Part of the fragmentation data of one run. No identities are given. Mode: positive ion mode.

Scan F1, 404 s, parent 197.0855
peaks = [(146.9326,100),(178.9770,82),(149.0025,57),(148.9642,47),(133.9096,45),(164.9687,44),(102.9676,41),(137.9370,40),(132.9780,38),(98.9868,36),(164.9413,34),(100.9915,33),(101.9589,32),(136.9344,30),(116.9876,29),(121.0486,28),(178.9541,19),(132.9037,19),(139.0721,19),(165.0483,18),(153.0206,16),(164.9270,16),(146.9622,13),(169.1231,10),(118.9231,8),(165.0123,7),(101.0482,6),(99.0072,4)]

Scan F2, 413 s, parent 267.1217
peaks = [(267.1221,100),(248.9707,22),(200.8607,12),(183.0636,10),(225.8966,9),(248.9492,8),(234.8257,8),(257.9717,6),(234.9023,6),(234.9521,5),(235.0119,4),(249.0018,4),(248.8693,4),(257.8797,4),(220.8835,3),(206.9899,3),(207.0619,3),(234.8782,2),(249.8681,2),(235.8391,1),(200.9104,1),(249.0448,1),(234.9859,1)]

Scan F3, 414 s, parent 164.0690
peaks = [(164.0697,100),(131.9503,35),(131.9671,18),(88.9689,8),(132.9583,7),(88.0087,7),(113.9410,7),(131.9976,6),(99.9332,5),(103.9580,5),(106.9638,4),(146.0034,4),(117.9888,3),(84.9604,3),(87.9579,3),(127.9568,3),(117.9709,2),(101.9401,2),(128.0864,2),(117.9968,1),(130.9653,1),(147.9704,1),(132.9033,1),(88.9912,1)]

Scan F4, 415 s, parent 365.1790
peaks = [(333.1526,100),(347.1693,47),(233.0706,45),(277.0980,42),(321.1227,32),(301.1257,27),(249.0632,14),(267.1354,12),(189.0427,11),(215.0582,10),(83.0115,10),(140.0469,8),(201.0780,7),(271.1231,7),(303.1125,6),(155.0312,6),(310.8084,6),(311.7100,6),(217.0333,5),(225.0872,4),(247.1174,4),(296.9648,4),(82.0288,4),(155.0649,4),(302.1260,4),(140.0689,4),(239.0148,3),(297.8204,3)]

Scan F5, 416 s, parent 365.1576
peaks = [(365.1622,100),(277.0988,25),(333.1527,25),(321.1218,23),(347.1731,16),(233.0683,14),(189.0451,12),(56.9629,10),(301.1257,8),(259.0843,7),(299.1210,5),(276.8953,5),(142.0564,5),(334.1512,4),(187.0266,2),(260.0951,2),(298.9724,2),(282.8262,2),(199.0813,2),(185.0779,2),(321.7248,2),(213.0728,1),(100.9900,1),(301.1545,1),(302.8340,1),(215.0605,1),(187.0450,1)]

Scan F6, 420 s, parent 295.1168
peaks = [(295.1165,100),(207.1010,46),(162.0431,23),(276.9110,17),(201.0065,9),(182.9386,9),(84.0457,6),(277.1928,6),(136.9305,6),(230.9549,6),(258.8755,5),(124.9248,5),(193.0452,5),(84.9572,4),(197.8966,4),(262.8658,4),(165.0996,4),(111.0060,4),(82.9605,4),(219.0113,3),(212.9237,3),(244.8905,3),(191.0737,3),(249.1101,3),(59.0476,3),(186.9011,2),(230.9811,2),(226.9207,2)]

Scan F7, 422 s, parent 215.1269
peaks = [(215.1257,100),(136.9303,53),(112.0238,12),(84.9609,11),(150.9230,8),(118.9201,8),(158.9254,6),(140.9152,5),(164.9071,5),(165.0171,5),(83.0206,5),(178.9352,5),(196.9114,4),(197.0141,3),(168.9660,3),(190.0478,3),(95.0865,2),(182.9142,2),(178.9792,1),(95.0111,1)]

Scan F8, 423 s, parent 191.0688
peaks = [(84.9588,100),(173.1101,64),(156.9151,51),(170.9369,34),(69.0004,33),(161.0381,32),(91.9660,25),(140.1410,23),(73.0836,21),(144.9533,15),(82.9970,15),(101.1142,11),(172.9671,9),(99.8875,8),(130.8741,7),(146.9601,6),(173.1614,5),(170.9692,5),(101.0998,4),(163.1249,3),(169.0466,2),(156.9607,2)]

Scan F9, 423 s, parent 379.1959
peaks = [(347.1688,100),(379.1949,63),(277.0992,5),(290.8387,3),(248.2050,3),(348.1749,3),(233.0701,3)]

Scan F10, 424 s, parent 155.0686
peaks = [(95.0085,100),(122.9299,34),(90.9028,29),(90.9793,17),(124.9633,16),(92.9900,11),(58.9531,10),(75.0020,10),(106.9578,10),(109.0638,9),(123.0064,9),(123.9829,9),(130.8912,7),(74.9318,7),(89.0002,6),(60.9868,6),(95.0489,5),(67.0519,3),(84.9602,3),(76.9964,3),(64.9965,3)]

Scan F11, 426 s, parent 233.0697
peaks = [(187.0650,100),(70.9800,46),(129.0227,38),(125.0266,27),(173.1363,26),(183.0470,21),(147.9191,16),(99.0290,15),(134.9446,14),(184.9278,13),(136.9298,13),(233.0715,13),(127.0078,12),(182.9706,12),(84.9597,12),(200.9507,11),(175.9372,11),(185.0501,10),(118.9162,10),(143.0373,9),(121.0095,9),(74.9283,8),(145.0169,7),(96.9982,7),(95.0201,7),(191.0635,6),(152.1131,5),(169.0146,5)]

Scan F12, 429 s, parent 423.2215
peaks = [(423.2193,100),(391.1857,24),(347.1676,12),(393.2469,8),(405.2507,5),(81.0308,4),(207.1116,4),(404.8998,3),(327.9795,3),(81.0677,3),(252.9841,3),(260.8813,3),(405.1645,3),(156.0186,3),(289.9782,3),(223.1003,3),(360.0325,2),(405.1947,2),(306.1152,2),(361.1299,2),(359.1205,2),(321.9658,2),(277.0957,2),(164.0940,2),(392.1292,2),(235.0740,2),(373.8599,2),(375.1699,1)]

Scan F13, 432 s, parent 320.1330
peaks = [(289.1265,100),(171.0617,15),(255.9222,14),(269.9755,11),(237.9476,10),(206.8897,9),(60.0788,8),(320.1318,7),(252.9010,7),(189.0396,7),(284.8877,6),(172.0684,5),(274.8938,5),(176.0297,5),(269.9044,5),(228.1932,5),(266.9518,5),(197.1169,5),(133.9746,5),(156.8867,5),(164.9273,4),(183.0156,4),(200.0292,4),(170.0020,4),(242.8776,3),(260.8636,3),(268.0729,3),(141.0506,3)]

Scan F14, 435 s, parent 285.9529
peaks = [(253.9276,100),(118.0953,16),(170.0210,12),(171.9136,12),(189.9651,11),(173.9690,11),(268.9124,10),(70.0639,9),(194.9872,8),(161.9980,7),(224.8384,7),(204.9032,7),(268.0746,5),(195.0319,5),(250.9070,5),(188.0745,5),(153.0806,5),(114.0998,5),(100.1119,4),(88.0816,4),(265.9787,4),(254.9196,3),(168.0712,3),(205.9951,2)]

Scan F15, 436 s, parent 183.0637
peaks = [(165.0380,100),(84.9602,58),(136.9344,54),(132.0460,44),(119.0072,36),(139.0571,28),(138.9105,27),(123.0793,21),(95.0838,19),(122.9320,17),(150.9981,14),(134.9727,9),(79.0565,9),(95.8822,9),(165.0838,6),(137.0925,6),(118.9196,6),(84.0456,5),(132.0784,2),(139.1037,2)]

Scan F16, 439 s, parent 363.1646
peaks = [(363.1631,100),(331.1366,83),(277.0983,21),(279.1929,7),(285.8302,7),(284.9503,7),(175.0367,5),(312.8955,5),(298.9542,5),(309.8166,5),(302.3077,5),(319.1225,4),(273.0931,4),(312.9563,4),(332.1333,4),(220.0637,3),(306.3691,3),(308.1731,3),(289.1058,3),(207.0639,3),(317.1568,3),(253.9278,3),(145.0126,3),(276.0126,2),(285.1228,2),(183.0057,2),(329.1508,2),(327.9704,2)]

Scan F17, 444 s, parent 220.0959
peaks = [(84.9612,100),(220.0946,73),(188.9134,40),(83.0238,29),(127.0772,28),(159.0412,27),(115.0771,26),(139.9229,26),(114.0094,21),(202.1232,20),(147.9153,17),(150.8957,17),(183.9779,17),(85.9639,17),(57.0677,16),(127.9649,14),(77.0062,13),(90.9751,10),(146.8633,10),(202.0341,3)]

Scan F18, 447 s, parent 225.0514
peaks = [(181.0552,100),(206.8920,38),(196.9844,31),(206.9610,29),(207.1497,26),(193.0715,20),(162.9120,18),(84.9563,17),(174.9974,17),(150.9213,16),(135.0095,14),(165.0882,14),(134.9404,13),(206.9109,13),(222.9180,13),(189.0089,12),(95.0621,11),(161.9257,11),(131.0097,10),(207.0302,10),(185.0495,9),(159.0006,7),(207.1235,7),(165.0527,7),(132.9773,5),(193.1312,5),(160.9442,5),(178.9132,4)]

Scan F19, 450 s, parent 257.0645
peaks = [(225.0413,100),(192.8847,85),(225.1045,79),(257.0661,77),(224.9143,72),(181.0528,63),(174.9566,62),(84.9598,60),(192.9758,53),(74.0728,46),(238.8955,38),(180.9101,34),(175.0849,29),(197.1045,27),(135.8656,23),(206.9212,23),(128.9842,22),(206.8839,17),(167.0228,16),(198.0431,15),(178.1934,14),(111.0476,14),(164.9013,11),(238.9389,11),(225.1445,7),(224.9827,4),(225.0087,3),(181.1093,2)]

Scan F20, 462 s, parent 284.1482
peaks = [(284.1484,100),(251.9624,11),(265.9232,4),(251.9881,4),(252.8671,4),(252.8840,4),(220.9501,3),(251.8804,3),(220.8777,3),(209.1062,3),(253.0311,3),(266.8895,3),(238.0608,3),(250.9304,2),(233.9524,2),(251.9137,1),(268.2527,1)]

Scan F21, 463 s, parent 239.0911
peaks = [(193.0034,100),(86.9666,93),(200.8795,81),(194.9997,74),(162.8903,72),(145.0283,60),(192.9415,53),(189.2330,53),(151.0767,46),(203.0233,41),(84.9561,40),(219.0246,36),(188.9236,34),(115.8848,30),(200.9055,17),(132.8815,17),(189.1421,6)]

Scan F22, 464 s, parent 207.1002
peaks = [(207.0977,100),(157.0423,75),(205.0144,64),(132.8878,63),(102.9447,32),(59.0498,30),(159.0572,29),(128.9865,27),(84.9587,26),(175.0514,21),(97.0427,18),(156.9703,15),(152.9817,13),(175.0072,8),(173.0494,5),(121.9458,4),(157.0838,3),(132.9496,3)]

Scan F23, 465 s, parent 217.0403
peaks = [(84.9596,100),(153.0209,19),(143.0379,13),(181.0835,13),(217.0381,10),(152.9774,10),(188.9079,10),(125.0267,9),(123.0640,7),(122.9707,7),(198.9308,6),(56.9657,6),(185.0310,5),(184.9599,5),(171.0291,4),(166.9557,4),(130.9457,3),(83.9755,3)]

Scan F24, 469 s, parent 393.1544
peaks = [(393.1558,100),(375.1617,14),(347.1641,10),(321.3284,8),(329.0307,7),(222.0684,6),(323.8889,6),(361.1862,6),(391.1597,5),(365.1406,5),(315.1194,4),(296.8964,3),(288.8775,3),(297.1342,3),(259.0924,3),(356.8494,2),(136.0610,2),(329.1583,2),(374.8238,2),(233.0744,2),(258.8693,1),(329.0685,1),(296.8586,1),(301.1657,1),(361.3232,1),(189.1383,1)]

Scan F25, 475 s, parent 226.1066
peaks = [(205.0901,100),(183.0779,89),(181.0741,44),(84.9565,42),(136.9339,35),(177.9366,33),(176.9111,22),(151.9647,21),(146.0579,21),(221.1685,19),(130.0484,19),(146.0699,14),(162.9270,13),(85.0357,10),(101.9539,9),(205.1480,7),(169.9141,6),(183.1493,4),(193.9371,3)]

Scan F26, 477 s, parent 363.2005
peaks = [(363.1999,100),(317.0936,6),(160.1342,4),(345.0624,3),(312.9589,3),(330.9349,2),(330.8817,2),(344.9682,2),(344.2047,2),(344.8777,1),(327.9412,1),(186.1099,1),(330.9813,1),(344.9009,1),(331.1204,1),(331.0078,1),(329.1882,1),(331.0509,1)]

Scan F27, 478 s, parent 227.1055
peaks = [(227.1061,100),(205.0906,79),(183.0804,35),(145.0169,25),(218.0930,12),(189.0426,12),(161.0689,12),(196.0878,11),(84.9593,10),(56.9628,9),(120.9684,8),(148.9592,5),(169.0818,4),(209.0107,3),(76.9267,3),(205.1430,3),(69.0352,2),(194.9507,2)]

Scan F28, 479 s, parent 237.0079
peaks = [(204.9803,100),(160.9933,58),(160.8977,27),(128.9742,26),(218.9346,19),(56.9660,19),(87.0805,17),(199.1848,16),(204.8546,14),(84.9582,14),(192.9421,14),(117.1406,13),(135.0030,13),(218.8666,12),(132.9989,11),(102.9483,8),(190.9434,7),(120.0844,4),(137.0202,4),(100.9705,3),(155.1297,2)]

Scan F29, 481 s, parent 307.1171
peaks = [(307.1168,100),(197.8941,10),(166.8679,9),(227.1057,8),(210.8895,8),(231.0022,8),(182.9242,7),(113.0581,7),(97.0237,5),(124.9910,5),(207.1845,4),(236.9401,4),(242.9380,4),(233.0024,3),(217.8994,3),(189.0827,3),(182.8672,3),(236.8476,2),(157.0792,2),(191.0731,2),(135.0010,2),(235.1309,2),(111.9049,2),(289.1019,2),(168.0198,1),(256.8816,1),(236.9621,1),(166.9049,1)]

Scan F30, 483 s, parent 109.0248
peaks = [(109.0249,100),(90.9794,17),(76.9281,16),(79.0137,13),(92.9846,11),(81.0718,9),(76.9967,5),(107.0110,3),(84.9594,2),(79.0343,1),(76.9510,1),(81.0995,1)]

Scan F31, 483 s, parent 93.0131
peaks = [(93.0123,100),(75.0017,30),(90.9983,11),(61.0297,11),(68.9826,4),(64.9348,3),(85.9759,2),(84.9596,2)]

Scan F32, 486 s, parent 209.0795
peaks = [(84.9605,100),(191.0682,73),(163.1223,24),(83.0843,23),(162.9044,21),(118.9604,15),(88.9510,15),(130.9465,10),(156.9973,6),(190.9631,5),(135.1224,5),(172.9489,3),(130.9578,3)]

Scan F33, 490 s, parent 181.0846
peaks = [(84.9607,100),(122.0587,27),(134.9342,21),(181.0842,17),(89.0343,14),(71.0495,13),(150.9662,12),(162.9385,12),(112.0322,11),(166.0744,10),(116.9755,10),(134.8923,7),(102.9933,6),(93.0139,6),(125.0942,4),(85.1099,3),(88.9481,3),(104.9906,2),(116.9309,2)]

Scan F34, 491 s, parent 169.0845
peaks = [(136.9305,100),(118.9218,81),(119.0067,52),(133.0222,43),(90.9491,36),(103.0147,33),(93.9864,25),(109.0930,25),(124.1076,22),(88.9980,22),(123.1113,22),(106.9637,21),(121.0129,19),(109.0650,19),(79.0534,17),(151.0209,15),(150.9470,14),(74.9319,12),(109.0238,12),(60.9396,11),(151.0746,8),(59.9282,4),(76.9292,2),(136.9827,2)]

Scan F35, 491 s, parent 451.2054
peaks = [(365.1510,100),(419.1901,28),(321.1250,28),(233.0672,19),(256.1601,13),(277.0911,12),(234.0753,11),(189.0443,10),(433.1691,10),(314.1499,9),(364.8793,9),(141.0887,7),(375.1592,7),(207.0525,6),(130.0497,6),(434.1939,6),(273.0940,5),(199.0278,5),(243.0864,5),(271.1135,5),(278.0963,4),(333.1464,4),(309.0961,4),(259.0848,4),(141.0516,4),(366.1437,4),(413.2069,4),(289.1263,4)]

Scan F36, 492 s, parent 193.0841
peaks = [(131.0080,100),(84.9607,75),(100.9301,51),(161.0188,35),(193.0863,34),(174.9968,33),(127.9515,30),(128.9858,29),(174.9717,22),(128.9572,22),(172.8809,20),(132.9255,12),(132.9064,10),(85.0105,10),(128.9383,10),(101.9787,6),(165.9198,5)]

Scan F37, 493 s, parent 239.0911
peaks = [(239.0903,100),(119.0644,10),(220.8807,9),(84.9596,8),(174.9433,7),(86.0625,7),(175.0486,7),(182.1669,7),(128.9661,6),(192.9997,5),(159.0228,3),(132.8858,3),(193.0128,3),(178.8831,3),(116.9346,2),(126.0248,1),(119.0866,1)]

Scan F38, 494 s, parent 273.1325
peaks = [(241.1040,100),(273.1337,48),(117.0675,11),(181.0492,10),(222.0800,9),(194.9236,9),(84.9621,9),(148.1007,8),(150.9553,8),(222.9817,7),(236.9297,7),(224.9308,6),(208.9236,5),(195.0469,5),(255.9335,5),(83.0736,3),(151.0093,3),(195.0852,3),(195.9473,3),(254.8475,2),(138.0871,2),(241.1562,2)]

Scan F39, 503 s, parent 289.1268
peaks = [(289.1261,100),(217.1061,12),(261.0962,11),(198.8673,6),(123.0812,4),(257.1496,3),(181.0160,2),(145.0205,2),(270.9050,1),(243.0987,1),(261.8237,1),(256.9266,1),(123.0978,1),(258.1703,1)]

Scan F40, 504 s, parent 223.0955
peaks = [(223.0956,100),(172.9309,69),(88.0314,66),(117.0675,47),(84.9605,30),(91.0183,20),(73.0289,20),(204.9794,16),(169.9399,13),(148.9111,13),(60.0436,12),(158.9624,12),(205.0488,9),(190.8569,6),(129.1465,5),(146.9570,4)]

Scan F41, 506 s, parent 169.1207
peaks = [(136.9318,100),(118.9205,88),(119.0104,58),(169.1206,51),(55.0542,25),(106.9426,24),(90.9482,22),(57.0712,22),(118.9617,21),(125.0956,19),(158.9660,13),(108.9767,10),(88.9343,9),(124.8665,9),(138.9807,8),(88.9513,7),(118.9773,5),(120.0059,4),(121.0284,3),(88.9973,3)]

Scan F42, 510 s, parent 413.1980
peaks = [(226.0756,100),(413.1994,56),(210.1122,33),(226.1429,20),(194.1155,16),(281.1353,8),(354.0354,6),(71.0492,6),(242.0483,6),(360.8672,5),(233.1143,4),(377.0616,4),(369.1482,4),(330.8387,3),(388.1941,3),(283.1094,3),(129.1036,3),(269.1039,3),(340.9137,3),(83.0524,3),(395.1826,3),(348.8654,3),(87.0411,3),(376.8726,2),(151.0109,2)]

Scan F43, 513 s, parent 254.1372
peaks = [(254.1370,100),(235.9805,8),(160.8964,7),(183.9922,5),(202.9486,5),(218.9359,5),(137.0968,4),(218.0336,4),(84.9560,4),(203.9893,3),(192.1362,2),(208.1554,2),(159.9080,1)]

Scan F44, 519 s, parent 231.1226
peaks = [(231.1235,100),(213.1131,14),(198.9404,11),(198.9855,11),(198.9570,8),(95.0867,7),(213.0035,5),(198.9073,5),(156.8877,4),(157.0861,4),(83.0492,3),(213.0400,3),(199.0759,3),(112.9890,3),(194.8916,2),(200.2500,1),(199.0224,1),(213.1539,1),(203.0331,1),(194.9402,1)]

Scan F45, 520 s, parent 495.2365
peaks = [(463.2161,100),(409.1745,57),(233.0721,36),(287.0812,33),(376.1470,23),(447.1644,23),(366.7876,22),(293.1637,22),(115.0893,21),(385.6541,21),(155.0689,20),(271.0765,20),(262.9549,19),(347.1320,19),(265.1266,17),(405.1794,16),(181.0806,16),(267.9236,15),(407.1603,15),(412.8486,15),(222.9920,14),(214.1238,14),(392.0540,13),(385.8131,13),(443.9895,13),(368.8099,12),(367.7054,12),(449.1653,12)]

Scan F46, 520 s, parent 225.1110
peaks = [(225.1107,100),(181.0274,81),(111.0442,77),(206.0497,41),(207.0847,40),(129.0368,39),(141.0972,35),(160.9394,32),(207.9193,29),(193.0634,26),(162.9141,25),(134.1048,22),(193.1055,21),(192.9713,19),(125.0024,19),(131.0014,15),(186.1052,12),(84.9592,11),(192.9311,10),(161.0191,8),(181.0535,7),(154.0193,7),(207.0299,4),(160.9668,3),(181.0810,3)]

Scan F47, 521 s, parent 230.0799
peaks = [(197.8875,100),(150.9643,73),(225.9420,57),(204.9808,51),(193.0276,46),(186.0783,35),(149.0232,28),(184.1665,27),(168.0708,24),(150.9785,21),(194.0436,16)]

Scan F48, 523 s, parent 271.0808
peaks = [(271.0806,100),(183.0237,2),(249.1199,2),(239.0029,1)]

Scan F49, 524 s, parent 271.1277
peaks = [(271.1317,100),(249.1149,29),(227.1064,11),(161.0711,10),(233.0705,9),(240.1076,9),(189.0461,9),(178.8907,8),(196.0829,7),(134.9895,6),(231.0632,6),(205.0905,5),(179.0514,5),(187.0241,4),(197.0591,4),(206.8803,3),(192.8311,3),(252.9084,3),(145.0169,3),(98.9753,3),(259.0814,3),(57.0703,2),(215.0616,2),(239.1808,2),(152.0555,2),(79.0507,2),(262.1264,2),(161.1060,1)]

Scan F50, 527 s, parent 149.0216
peaks = [(116.9864,100),(84.9601,50),(149.0235,11)]

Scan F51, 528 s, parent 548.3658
peaks = [(548.3662,100),(461.4472,8),(503.3058,7),(545.7350,6),(504.8419,4),(531.6746,3),(517.9423,3),(517.0251,2),(451.1743,2),(530.7792,2),(265.1086,2),(421.9912,1),(530.1212,1),(513.2313,1),(442.8671,1),(151.8965,1),(461.5105,1),(532.9012,1),(503.3673,1),(498.1365,1)]

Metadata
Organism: Mus musculus
Instrument: 6545 Q-TOF LC/MS
Material: bronchoalveolar lavage fluid
Health: ARDS model
Latitude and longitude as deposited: 40.00 N, 83.02 W
Extract: chloroform-methanol-water (1:3:1)
Treatment: sham (no EV treatment)
Data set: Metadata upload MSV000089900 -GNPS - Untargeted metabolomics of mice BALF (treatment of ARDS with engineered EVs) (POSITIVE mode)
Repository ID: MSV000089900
